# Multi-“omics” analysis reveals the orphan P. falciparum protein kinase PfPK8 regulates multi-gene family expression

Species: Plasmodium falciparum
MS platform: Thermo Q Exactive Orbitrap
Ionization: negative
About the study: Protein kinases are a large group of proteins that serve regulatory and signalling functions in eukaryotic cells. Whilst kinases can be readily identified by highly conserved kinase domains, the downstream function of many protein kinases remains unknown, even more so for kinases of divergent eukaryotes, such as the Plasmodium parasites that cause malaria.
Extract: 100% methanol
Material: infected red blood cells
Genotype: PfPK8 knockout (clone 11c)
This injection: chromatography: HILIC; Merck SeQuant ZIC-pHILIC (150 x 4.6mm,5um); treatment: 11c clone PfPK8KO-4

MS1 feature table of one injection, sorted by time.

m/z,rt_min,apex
513.831,28.55,2.8e5
212.835,28.55,2.4e5
496.307,28.55,2.3e5
198.059,28.55,2.2e5
657.418,28.55,1.7e5
152.018,28.55,8.9e4
325.213,28.55,7.7e4
239.202,28.55,6.9e4
699.479,28.57,4.4e5
125.900,28.57,3.4e5
693.493,28.57,3.3e5
205.867,28.57,2.9e5
989.670,28.57,1.4e5
114.932,28.57,8.6e4
261.137,28.57,7.6e4
297.243,28.58,4.7e5
213.186,28.58,4.6e5
677.375,28.58,2.7e5
112.997,28.58,2.3e5
198.186,28.58,2.0e5
309.174,28.58,1.7e5
170.155,28.58,1.7e5
455.324,28.58,1.6e5
471.319,28.58,7.9e4
214.144,28.58,5.2e4
451.830,28.60,1.4e5
115.940,28.61,1.4e5
255.135,28.61,1.2e5
473.281,28.61,1.0e5
248.581,28.61,7.1e4
777.453,28.63,1.7e5
112.975,28.65,1.9e5
714.476,28.65,1.6e5
255.276,28.65,1.2e5
241.181,28.65,1.0e5
223.145,28.66,1.1e5
114.932,28.68,5.6e4
227.233,28.69,4.2e5
225.136,28.69,1.0e5
114.927,28.69,7.4e4
235.121,28.71,8.9e4
339.229,28.72,9.4e4
1003.688,28.72,8.7e4
127.897,28.72,7.8e4
283.239,28.74,9.4e4
223.798,28.74,8.7e4
225.185,28.75,1.1e5
225.114,28.77,9.5e4
340.224,28.77,5.3e4
535.312,28.79,1.2e5
327.229,28.79,8.5e4
325.213,28.79,6.2e4
778.456,28.79,6.1e4
799.436,28.79,6.1e4
761.480,28.80,3.7e5
625.419,28.80,6.2e4
473.311,28.82,4.0e5
112.994,28.82,2.8e5
112.979,28.82,2.6e5
212.835,28.82,2.0e5
715.464,28.82,1.8e5
451.277,28.82,1.6e5
221.801,28.82,6.6e4
288.156,28.82,5.5e4
263.136,28.82,5.3e4
537.401,28.82,4.9e4
112.977,28.83,2.9e5
700.482,28.83,1.5e5
677.374,28.83,9.8e4
513.247,28.83,6.4e4
551.285,28.83,5.9e4
783.461,28.87,6.7e4
495.292,28.88,4.9e4
112.997,28.90,9.1e4
371.219,28.91,8.2e4
227.130,28.93,7.5e4
163.051,28.96,1.6e5
149.097,28.96,5.9e4
112.974,29.01,1.5e5
223.798,29.01,7.6e4
196.867,29.01,5.0e4
194.868,29.03,5.5e4
229.109,29.05,3.0e5
163.113,29.05,7.3e4
132.868,29.08,5.1e4
120.046,29.10,5.2e4
225.796,29.10,4.9e4
205.832,29.16,5.0e4
96.970,29.18,1.6e5
112.996,29.26,1.8e5
103.015,29.28,8.8e4
227.225,29.28,4.9e4
100.985,29.29,4.5e5
112.977,29.38,3.1e5
93.034,29.42,1.3e5
100.985,29.49,4.5e5
112.999,29.49,6.9e4
310.878,29.59,7.2e4
112.994,29.62,2.1e5
112.972,29.64,5.8e4
326.851,29.66,5.3e4
150.002,29.69,9.0e4
112.977,29.76,2.4e5
112.996,29.76,1.5e5
112.994,29.86,2.0e5
255.197,29.94,5.0e4
112.977,30.06,2.2e5
112.977,30.11,2.3e5
100.985,30.16,4.3e5
112.972,30.16,7.2e4
112.975,30.18,1.5e5
227.225,30.18,5.1e4
96.970,30.24,1.4e5
149.018,30.26,6.3e4
112.994,30.36,2.1e5
255.261,30.36,4.8e4
112.977,30.43,2.3e5
112.998,30.48,6.6e4
112.977,30.73,2.8e5
227.178,30.73,6.2e4
255.244,30.73,4.8e4
112.977,30.85,2.6e5
96.970,30.85,1.5e5
112.994,30.97,2.4e5
255.261,30.97,4.9e4
112.973,31.00,5.4e4
112.979,31.04,1.5e5
112.993,31.05,1.7e5
100.985,31.10,4.0e5
227.225,31.17,4.9e4
227.178,31.22,5.2e4
112.977,31.29,2.3e5
112.992,31.29,1.5e5
96.970,31.49,1.3e5
112.972,31.57,5.5e4
100.985,31.60,3.9e5
112.976,31.65,1.5e5
112.999,31.93,5.8e4
